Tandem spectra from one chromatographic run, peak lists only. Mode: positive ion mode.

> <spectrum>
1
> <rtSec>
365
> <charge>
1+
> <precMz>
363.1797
	121.1005 [27]
	163.1101 [49]
	215.1048 [32]
	229.1209 [34]
	231.1371 [30]
	243.1364 [40]
	257.1162 [34]
	257.1527 [53]
	259.1316 [28]
	267.1359 [29]
	271.1310 [29]
	271.1690 [65]
	275.1632 [33]
	281.1523 [44]
	285.1469 [71]
	289.1060 [28]
	289.1425 [31]
	289.1780 [37]
	299.1631 [154]
	301.1791 [72]
	303.1575 [74]
	313.1411 [30]
	317.1386 [27]
	317.1737 [146]
	327.1570 [95]
	345.1309 [51]
	345.1674 [199]
	363.1762 [999]
END

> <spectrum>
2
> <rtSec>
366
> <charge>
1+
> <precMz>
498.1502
	218.1894 [39]
	229.1816 [102]
	242.1890 [21]
	270.2204 [47]
	271.2285 [999]
	272.2361 [31]
	303.2180 [137]
	328.1900 [27]
	329.1974 [79]
	342.2047 [37]
	371.2438 [69]
	498.1473 [32]
END

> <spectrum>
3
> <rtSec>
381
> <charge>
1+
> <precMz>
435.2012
	109.1006 [52]
	135.0796 [40]
	139.0750 [43]
	159.0789 [41]
	173.0960 [46]
	191.1053 [49]
	193.1218 [42]
	203.1064 [45]
	231.1371 [55]
	269.1512 [60]
	301.1424 [42]
	315.1569 [46]
	329.1733 [44]
	339.1578 [72]
	343.1511 [47]
	371.1823 [48]
	373.1592 [40]
	373.1960 [61]
	389.1924 [54]
	391.1690 [59]
	391.2077 [59]
	399.1772 [54]
	403.1338 [58]
	403.1744 [53]
	417.1464 [45]
	417.1870 [100]
	417.2270 [45]
	435.2022 [999]
END

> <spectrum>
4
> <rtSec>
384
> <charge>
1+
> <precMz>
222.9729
	95.0598 [23]
	96.0676 [221]
	203.0485 [8]
	205.1216 [5]
	217.0641 [18]
	222.9719 [999]
END

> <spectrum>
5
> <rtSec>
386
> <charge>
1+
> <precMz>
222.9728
	95.0600 [21]
	96.0677 [207]
	203.0485 [8]
	205.1217 [7]
	217.0645 [16]
	222.9721 [999]
END

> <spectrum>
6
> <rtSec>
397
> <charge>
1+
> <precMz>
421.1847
	97.0642 [27]
	123.0803 [37]
	127.0745 [30]
	143.1174 [33]
	161.0954 [33]
	167.0704 [30]
	175.1102 [31]
	203.1048 [32]
	229.1220 [35]
	297.1472 [29]
	297.1833 [30]
	301.1445 [29]
	311.1269 [34]
	311.1635 [43]
	315.1586 [38]
	329.1739 [36]
	343.1555 [33]
	357.1684 [37]
	357.2059 [44]
	359.1827 [40]
	375.1802 [41]
	377.1934 [39]
	385.1605 [38]
	385.1998 [38]
	389.1586 [36]
	403.1678 [77]
	403.2108 [48]
	421.1789 [999]
END

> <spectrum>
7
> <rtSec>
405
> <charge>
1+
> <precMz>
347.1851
	159.1154 [31]
	175.1106 [37]
	213.1262 [33]
	217.1217 [34]
	241.1208 [38]
	241.1574 [33]
	245.1156 [36]
	245.1525 [35]
	255.1375 [36]
	255.1737 [57]
	259.1311 [39]
	265.1566 [33]
	269.1538 [61]
	273.1459 [50]
	283.1679 [96]
	285.1823 [31]
	287.1276 [59]
	287.1619 [65]
	297.1460 [32]
	301.1420 [38]
	301.1777 [135]
	311.1626 [72]
	315.1209 [36]
	315.1577 [37]
	329.1355 [55]
	329.1727 [216]
	329.2092 [53]
	347.1814 [999]
END

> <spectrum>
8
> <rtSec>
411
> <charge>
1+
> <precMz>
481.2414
	173.0946 [28]
	239.1244 [70]
	265.1397 [125]
	347.2179 [999]
	391.2077 [732]
	445.1830 [23]
	449.2274 [160]
	481.2478 [539]
END

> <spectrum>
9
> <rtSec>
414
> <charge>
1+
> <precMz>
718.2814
	140.1064 [999]
	222.1844 [32]
	336.2517 [44]
	590.3635 [24]
	658.2542 [100]
	718.2758 [210]
END

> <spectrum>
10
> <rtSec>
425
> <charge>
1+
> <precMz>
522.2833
	82.0649 [23]
	94.0646 [25]
	110.0597 [33]
	179.1426 [53]
	193.1583 [49]
	215.1189 [26]
	276.2315 [58]
	288.2315 [152]
	306.2420 [999]
	324.2095 [20]
	324.2542 [60]
	342.2184 [220]
	360.2290 [27]
	468.2947 [82]
	504.2726 [33]
END

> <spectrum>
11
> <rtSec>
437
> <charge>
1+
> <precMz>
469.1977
	152.9977 [21]
	154.9937 [25]
	165.0902 [88]
	166.0911 [23]
	169.0123 [98]
	174.0668 [205]
	175.0747 [85]
	186.0153 [44]
	276.0372 [24]
	277.0323 [42]
	317.0830 [153]
	318.0862 [408]
	319.0804 [999]
	326.9494 [29]
	342.0706 [24]
	343.1671 [79]
	345.1755 [62]
	371.1990 [80]
	373.2061 [50]
END

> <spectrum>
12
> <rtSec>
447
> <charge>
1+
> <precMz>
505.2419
	107.0855 [28]
	123.0795 [35]
	129.0533 [27]
	135.0802 [49]
	149.1320 [39]
	175.1116 [27]
	179.0696 [27]
	187.1480 [25]
	189.1281 [32]
	195.1014 [27]
	203.1077 [26]
	215.1070 [26]
	217.1202 [25]
	220.2542 [23]
	237.1649 [27]
	244.8554 [27]
	246.2970 [23]
	266.0324 [26]
	281.1490 [39]
	313.1780 [36]
	347.2174 [39]
	377.1539 [37]
	389.1542 [42]
	433.2169 [47]
	461.2072 [28]
	487.2271 [62]
	488.1433 [23]
	505.2422 [999]
END

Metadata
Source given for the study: environmental samples
Instrument: LTQ Orbitrap Elite
Material: seawater or river water
Method: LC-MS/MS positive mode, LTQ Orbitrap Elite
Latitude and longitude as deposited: 32.87 N, 117.26 W
Extract: PPL solid-phase extraction
Setting: surf zone
Title: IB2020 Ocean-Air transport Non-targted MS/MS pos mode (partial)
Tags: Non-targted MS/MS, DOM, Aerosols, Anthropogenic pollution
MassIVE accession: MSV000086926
